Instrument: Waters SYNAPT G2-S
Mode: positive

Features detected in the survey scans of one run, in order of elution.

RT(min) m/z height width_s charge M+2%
7.23 449.118 6.6e2 8 - -
7.23 204.122 6.6e2 6 - -
7.23 471.207 6.4e2 8 - -
7.23 232.118 5.2e2 9 - -
7.23 525.113 4.8e2 7 - -
7.23 204.098 4.6e2 7 - -
7.23 256.114 4.2e2 11 - -
7.23 114.066 4.1e2 15 - -
7.23 233.113 4.0e2 11 - -
7.23 166.097 3.8e2 11 - -
7.24 296.160 1.6e3 7 1 -
7.24 170.081 1.3e3 11 - -
7.24 295.128 1.3e3 7 - -
7.24 268.118 7.5e2 4 - -
7.24 253.118 6.0e2 12 - -
7.24 759.225 3.7e2 7 - -
7.26 360.201 1.2e3 13 - -
7.26 317.170 7.7e2 7 - -
7.26 255.105 6.8e2 11 - -
7.26 380.153 6.8e2 9 - -
7.26 247.128 6.6e2 6 - -
7.26 313.052 6.3e2 7 - -
7.26 341.132 5.9e2 10 - -
7.26 118.086 4.0e2 7 - -
7.29 238.068 1.2e3 8 - -
7.29 260.149 1.1e3 9 - -
7.29 496.162 5.4e2 9 - -
7.29 172.072 4.9e2 9 - -
7.29 242.014 4.5e2 10 - -
7.29 242.101 4.0e2 18 - -
7.29 458.469 3.8e2 22 1 -
7.31 311.122 1.6e3 9 - -
7.31 327.094 1.3e3 9 1 -
7.31 271.129 1.2e3 10 - -
7.31 276.143 1.2e3 11 - -
7.31 184.096 9.6e2 10 - -
7.31 268.078 6.0e2 10 - -
7.31 386.164 3.7e2 14 - -
7.32 304.138 8.5e2 9 - -
7.32 168.064 8.3e2 6 - -
7.34 362.216 1.2e3 5 - -
7.34 226.068 9.5e2 6 - -
7.34 244.129 7.3e2 17 - -
7.34 240.085 5.9e2 6 - -
7.34 259.139 5.5e2 9 - -
7.34 232.165 4.9e2 7 - -
7.34 368.153 4.2e2 17 1 -
7.34 339.093 3.7e2 8 - -
7.36 302.159 1.4e3 8 - -
7.36 144.065 1.2e3 6 - -
7.36 101.059 8.7e2 6 - -
7.36 255.133 7.6e2 6 - -
7.36 312.155 6.9e2 11 - -
7.36 323.121 6.0e2 5 - -
7.36 227.090 5.3e2 11 - -
7.36 160.039 4.6e2 6 - -
7.36 467.246 4.4e2 6 - -
7.36 224.102 4.3e2 7 - -
7.36 288.118 3.9e2 16 - -
7.36 320.136 3.9e2 20 - -
7.36 283.114 3.8e2 6 - -
7.38 291.155 1.8e3 6 1 -
7.38 404.057 1.4e3 6 1 -
7.38 420.031 8.2e2 7 - -
7.38 301.139 8.1e2 5 - -
7.38 178.049 6.1e2 7 - -
7.38 332.125 5.0e2 6 - -
7.38 201.065 4.6e2 6 - -
7.38 384.185 4.3e2 20 - -
7.38 242.065 4.2e2 15 - -
7.38 440.212 4.2e2 15 - -
7.38 132.044 4.1e2 4 - -
7.38 348.088 3.7e2 20 - -
7.39 176.091 1.6e3 9 - -
7.39 211.057 1.5e3 7 - -
7.39 190.107 1.4e3 8 1 -
7.39 305.076 1.2e3 8 - -
7.39 265.084 6.7e2 8 - -
7.39 269.148 5.9e2 9 - -
7.41 216.098 8.1e2 6 - -
7.41 315.154 7.8e2 10 - -
7.41 273.074 5.7e2 5 - -
7.41 258.143 4.9e2 8 - -
7.41 357.178 4.3e2 9 - -
7.43 340.062 1.9e3 4 - -
7.43 215.139 6.9e2 7 - -
7.43 346.159 4.9e2 6 - -
7.43 211.071 4.6e2 8 - -
7.43 248.093 4.0e2 8 - -
7.43 272.124 3.7e2 22 - -
7.44 256.093 6.6e2 5 - -
7.44 231.068 6.0e2 8 - -
7.44 425.239 5.9e2 9 - -
7.44 136.039 4.3e2 12 - -
7.44 329.137 3.9e2 7 - -
7.46 356.180 1.7e3 8 - -
7.46 212.102 1.1e3 7 - -
7.46 162.022 1.0e3 8 - -
7.46 259.092 5.0e2 15 - -
7.46 237.035 4.2e2 7 - -
7.46 366.061 3.7e2 5 - -
7.48 204.122 1.0e3 6 - -
7.48 255.064 9.1e2 8 - -
7.48 297.107 7.2e2 8 - -
7.48 361.087 5.7e2 7 - -
7.48 204.097 4.2e2 9 - -
7.50 238.068 1.8e3 7 - -
7.50 332.169 1.8e3 9 1 -
7.50 290.133 9.1e2 7 - -
7.50 184.097 6.4e2 7 - -
7.50 279.093 4.9e2 35 - -
7.50 299.108 4.7e2 7 - -
7.50 126.022 4.2e2 31 - -
7.50 306.152 3.9e2 26 - -
7.50 317.062 3.7e2 6 - -
7.51 327.095 1.6e3 5 - -
7.51 260.149 1.5e3 5 - -
7.51 304.139 1.2e3 7 - -
7.51 266.031 9.2e2 8 - -
7.51 496.162 8.0e2 7 - -
7.51 156.065 7.0e2 33 - -
7.51 198.076 6.4e2 6 - -
7.51 242.014 4.5e2 10 - -
7.51 210.037 4.2e2 7 - -
7.51 312.104 3.8e2 21 - -
7.53 230.102 1.4e3 24 - -
7.53 142.049 1.3e3 8 - -
7.53 271.128 1.2e3 6 - -
7.53 302.052 9.7e2 7 - -
7.53 431.250 8.7e2 6 - -
7.53 274.058 8.0e2 13 - -
7.53 184.096 6.8e2 6 - -
7.53 102.055 4.3e2 11 - -
7.56 155.081 9.1e2 28 - -
7.56 213.076 8.7e2 8 - -
7.56 268.079 6.1e2 6 - -
7.56 231.086 5.0e2 9 - -
7.56 301.151 4.2e2 26 - -
7.56 760.215 3.9e2 7 1 -
7.56 129.054 3.9e2 10 - -
7.56 270.106 3.7e2 11 - -
7.56 195.044 3.6e2 9 - -
7.56 190.089 3.6e2 16 - -
7.58 144.065 1.1e3 7 - -
7.58 241.048 1.0e3 8 - -
7.58 247.128 8.3e2 8 - -
7.58 302.156 6.2e2 8 - -
7.58 148.060 5.4e2 9 - -
7.58 360.128 5.1e2 7 - -
7.58 354.117 4.0e2 6 - -
7.59 343.160 1.5e3 24 - -
7.59 302.160 1.3e3 7 - -
7.59 404.057 1.1e3 6 - -
7.59 226.067 1.0e3 9 - -
7.59 347.155 9.1e2 8 - -
7.59 420.031 8.1e2 5 1 -
7.59 160.039 5.3e2 8 - -
7.59 240.085 4.7e2 9 - -
7.59 228.027 3.9e2 12 - -
7.59 188.034 3.7e2 5 - -
7.61 305.075 1.6e3 5 - -
7.61 319.160 1.2e3 6 - -
7.61 265.084 8.8e2 7 - -
7.61 227.103 8.5e2 22 - -
7.63 196.060 1.2e3 31 - -
7.63 511.248 8.7e2 19 - -
7.63 315.155 7.7e2 5 - -
7.63 440.212 6.5e2 29 - -
7.63 288.081 5.7e2 20 - -
7.64 151.076 1.4e3 5 - -
7.64 168.102 1.2e3 6 - -
7.64 116.070 1.2e3 32 - -
7.64 344.132 1.1e3 12 - -
7.64 129.066 9.7e2 6 - -
7.64 231.068 9.4e2 5 - -
7.64 256.092 9.1e2 7 - -
7.64 212.103 8.3e2 5 - -
7.64 271.058 6.7e2 9 - -
7.64 140.070 6.1e2 10 - -
7.64 248.094 5.5e2 6 - -
7.64 455.248 4.6e2 4 - -
7.64 325.139 4.3e2 7 - -
7.64 297.094 4.1e2 10 - -
7.64 384.115 3.9e2 3 - -
7.66 425.237 9.9e2 5 - -
7.66 317.170 9.2e2 6 - -
7.66 447.090 8.0e2 7 - -
7.66 111.055 7.2e2 5 - -
7.66 179.070 5.2e2 10 - -
7.66 258.096 4.6e2 9 - -
7.68 255.083 1.0e3 9 - -
7.68 300.154 8.1e2 20 - -
7.68 377.165 6.0e2 7 - -
7.68 387.222 4.7e2 6 - -
7.68 542.253 4.4e2 6 - -
7.68 256.114 3.8e2 10 - -
7.68 177.123 3.7e2 16 - -
7.70 255.064 1.0e3 7 - -
7.70 272.120 3.9e2 11 - -
7.71 332.169 1.7e3 7 - -
